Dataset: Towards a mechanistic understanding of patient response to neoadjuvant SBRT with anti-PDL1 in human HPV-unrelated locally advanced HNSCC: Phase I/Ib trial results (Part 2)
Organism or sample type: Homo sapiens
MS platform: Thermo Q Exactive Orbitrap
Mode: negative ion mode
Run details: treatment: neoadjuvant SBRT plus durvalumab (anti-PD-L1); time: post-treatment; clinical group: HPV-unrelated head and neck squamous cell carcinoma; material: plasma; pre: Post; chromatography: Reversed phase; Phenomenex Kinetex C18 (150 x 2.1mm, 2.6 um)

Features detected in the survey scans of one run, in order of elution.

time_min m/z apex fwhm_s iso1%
0.50 217.952 7.3e3 25 -
0.50 95.979 5.9e3 25 -
0.50 336.902 5.3e3 5 -
0.51 207.941 2.1e4 23 -
0.51 165.055 7.6e3 28 -
0.51 110.969 6.9e3 13 -
0.51 139.907 5.8e3 10 -
0.51 172.940 5.6e3 4 -
0.51 151.025 4.6e3 4 -
0.52 105.029 5.2e3 9 -
0.52 110.974 5.2e3 3 -
0.53 99.007 1.4e4 6 -
0.53 325.818 4.4e3 4 -
0.54 463.922 3.6e4 2 -
0.54 131.035 1.2e4 6 -
0.54 102.001 5.4e3 5 -
0.55 231.457 1.7e5 3 -
0.55 460.924 5.9e4 3 -
0.55 106.927 2.5e4 18 -
0.55 108.922 1.1e4 4 -
0.56 295.943 5.1e4 2 -
0.56 217.016 1.7e5 2 -
0.56 145.941 1.3e5 3 -
0.56 88.010 1.1e5 1 -
0.56 653.974 1.1e5 1 67
0.56 686.910 7.9e4 1 -
0.56 161.936 6.0e4 1 -
0.56 495.883 5.3e4 1 -
0.56 496.881 5.1e4 2 -
0.56 142.942 4.0e4 1 -
0.57 303.952 2.1e5 3 -
0.57 879.938 1.7e5 2 -
0.57 189.931 1.7e5 2 -
0.57 289.936 1.4e5 3 -
0.57 130.964 1.3e5 4 -
0.57 229.454 1.2e5 2 -
0.57 296.938 8.8e4 3 -
0.57 687.910 6.7e4 1 -
0.57 200.948 1.8e5 3 -
0.57 184.954 1.8e5 4 -
